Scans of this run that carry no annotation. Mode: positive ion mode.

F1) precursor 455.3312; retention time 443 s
109.0681 / 6, 121.1045 / 11, 133.1010 / 13, 151.0808 / 6, 155.0116 / 15, 175.0227 / 7, 184.8854 / 6, 217.1582 / 6, 363.2878 / 10, 455.3304 / 100

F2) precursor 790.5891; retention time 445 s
346.2629 / 6, 397.2230 / 4, 465.2875 / 13, 465.3756 / 4, 466.2992 / 14, 467.2505 / 8, 467.3100 / 100, 468.2443 / 4, 468.3119 / 21, 469.3239 / 7

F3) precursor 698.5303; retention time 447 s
204.1010 / 3, 345.1612 / 4, 345.2356 / 20, 346.2700 / 100, 347.2185 / 8, 347.2732 / 24, 348.2750 / 3, 375.2464 / 23, 376.2477 / 11

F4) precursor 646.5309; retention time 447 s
323.2555 / 3, 324.2739 / 4, 345.2344 / 51, 346.2682 / 100, 347.2106 / 12, 347.2718 / 31

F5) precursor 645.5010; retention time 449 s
279.2302 / 9, 319.2257 / 10, 323.2484 / 6, 324.2850 / 10, 344.1544 / 6, 345.2367 / 63, 346.2695 / 100, 347.2144 / 15, 347.2724 / 35, 361.2382 / 6

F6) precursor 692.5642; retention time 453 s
95.0867 / 7, 109.1005 / 8, 261.2152 / 22, 262.2286 / 8, 279.2292 / 100, 280.2326 / 26, 297.2437 / 28, 311.2543 / 11, 329.2671 / 9, 330.2729 / 9

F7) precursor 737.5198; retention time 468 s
263.2355 / 55, 337.2699 / 26, 377.2638 / 60, 378.2681 / 100, 379.2681 / 94, 380.2705 / 23, 383.2421 / 83, 383.7433 / 41, 384.2421 / 47, 411.1995 / 37

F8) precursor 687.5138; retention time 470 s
189.1306 / 4, 196.1317 / 6, 199.1292 / 3, 214.1433 / 3, 333.2367 / 100, 334.2404 / 15, 377.2274 / 5, 377.2633 / 24, 378.2682 / 4

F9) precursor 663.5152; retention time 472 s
307.2231 / 3, 309.2369 / 29, 377.2650 / 100, 378.2700 / 26, 622.0489 / 3

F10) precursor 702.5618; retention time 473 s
229.1507 / 4, 348.2852 / 100, 349.2886 / 26, 377.2636 / 41, 378.2648 / 15

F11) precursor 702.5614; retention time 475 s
348.2853 / 100, 349.2874 / 25, 377.2640 / 47, 378.2669 / 11

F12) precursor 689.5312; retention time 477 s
189.0112 / 6, 243.0503 / 5, 332.2348 / 5, 335.1454 / 7, 335.2530 / 24, 363.2919 / 4, 366.3154 / 4, 377.2638 / 100, 378.2707 / 22, 379.2691 / 6

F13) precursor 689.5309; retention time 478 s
227.0533 / 5, 243.0573 / 5, 279.0835 / 6, 323.1985 / 6, 335.1496 / 19, 335.2529 / 26, 336.2583 / 7, 337.2612 / 4, 377.2649 / 100, 378.2691 / 18

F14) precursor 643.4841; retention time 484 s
133.0887 / 5, 135.1192 / 7, 165.1586 / 6, 187.0503 / 6, 188.0228 / 5, 263.2334 / 8, 295.2592 / 5, 331.2193 / 100, 332.2275 / 25, 335.2547 / 37

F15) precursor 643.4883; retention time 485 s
111.1195 / 5, 165.0942 / 5, 245.2246 / 8, 331.1898 / 6, 331.2212 / 100, 332.2184 / 20, 333.2399 / 5, 335.2484 / 25, 336.2636 / 6, 627.3582 / 6

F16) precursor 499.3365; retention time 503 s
140.0691 / 42, 141.0719 / 7, 177.1636 / 6, 195.1049 / 6, 243.1469 / 7, 263.2391 / 5, 312.2239 / 6, 336.1855 / 6, 497.3354 / 7, 499.3357 / 100

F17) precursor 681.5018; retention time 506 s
179.0716 / 6, 210.1490 / 20, 325.2118 / 100, 326.2165 / 8, 327.2184 / 7, 328.2099 / 6, 379.2807 / 9, 541.3503 / 10, 679.4609 / 9, 679.5164 / 8

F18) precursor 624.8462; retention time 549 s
140.0645 / 6, 155.0098 / 6, 171.0089 / 5, 192.1371 / 5, 216.9226 / 8, 226.9475 / 20, 317.0651 / 5, 420.8097 / 6, 622.0245 / 100, 623.0283 / 17

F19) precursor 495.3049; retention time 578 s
103.0172 / 4, 123.0368 / 4, 158.9623 / 10, 161.0540 / 4, 162.9983 / 4, 184.0693 / 4, 184.8836 / 9, 191.0278 / 4, 226.9477 / 5, 495.3018 / 100

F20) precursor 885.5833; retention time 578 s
87.0443 / 9, 133.0839 / 19, 147.1022 / 13, 177.1135 / 12, 205.1404 / 10, 216.9231 / 10, 260.1640 / 7, 495.3057 / 100, 496.3114 / 43, 497.3107 / 7

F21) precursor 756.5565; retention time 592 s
89.0652 / 10, 161.0136 / 7, 177.1114 / 14, 181.0813 / 11, 191.1278 / 12, 226.9460 / 15, 297.1273 / 7, 461.3211 / 6, 754.5381 / 7, 756.5604 / 100

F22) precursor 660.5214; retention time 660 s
195.0992 / 30, 213.0060 / 16, 267.1202 / 20, 323.2594 / 40, 324.2664 / 26, 337.2686 / 15, 359.2462 / 19, 379.2836 / 21, 495.2702 / 27, 660.5226 / 100

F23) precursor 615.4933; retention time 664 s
90.9802 / 7, 139.0750 / 8, 155.1084 / 6, 226.9581 / 6, 276.9494 / 6, 328.1269 / 6, 483.2503 / 6, 557.4937 / 6, 613.4786 / 15, 615.4883 / 100

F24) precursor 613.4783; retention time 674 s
99.0454 / 3, 123.0434 / 6, 139.0725 / 3, 265.1410 / 4, 283.1143 / 3, 369.1873 / 5, 473.3874 / 3, 499.2335 / 3, 611.2698 / 3, 613.4750 / 100

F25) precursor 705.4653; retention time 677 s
95.0825 / 4, 177.0854 / 6, 299.0544 / 4, 333.1386 / 4, 335.2587 / 6, 336.2609 / 4, 637.4792 / 100, 638.4801 / 49, 639.4852 / 15, 641.4903 / 6

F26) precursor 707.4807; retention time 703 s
135.0749 / 5, 137.0566 / 5, 180.1011 / 5, 381.2262 / 5, 559.3271 / 5, 607.3816 / 5, 639.4943 / 100, 640.4984 / 22, 641.4794 / 24, 642.4688 / 11

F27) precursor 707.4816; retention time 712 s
337.2747 / 12, 359.2483 / 6, 639.4936 / 100, 640.5003 / 44, 641.5018 / 14, 642.4960 / 4, 663.4390 / 3

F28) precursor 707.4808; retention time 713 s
304.2404 / 4, 337.2657 / 4, 359.2554 / 6, 607.3924 / 5, 639.4143 / 3, 639.4933 / 100, 640.4987 / 38, 641.4997 / 18, 642.5159 / 5

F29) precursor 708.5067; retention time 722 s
495.2648 / 88, 496.2626 / 24, 551.3278 / 100, 552.3327 / 40, 607.3900 / 95, 608.3915 / 35, 639.4974 / 80, 640.4901 / 40, 663.4565 / 61, 664.4520 / 40

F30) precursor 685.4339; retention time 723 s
685.4327 / 100

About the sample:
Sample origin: Mus musculus
Mass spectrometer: maXis 4G
Treatment: vehicle
Extract: methanol-water (7:3)
Material: feces
Title: Bile acids gavage experiment
Keywords: bile acids, mice
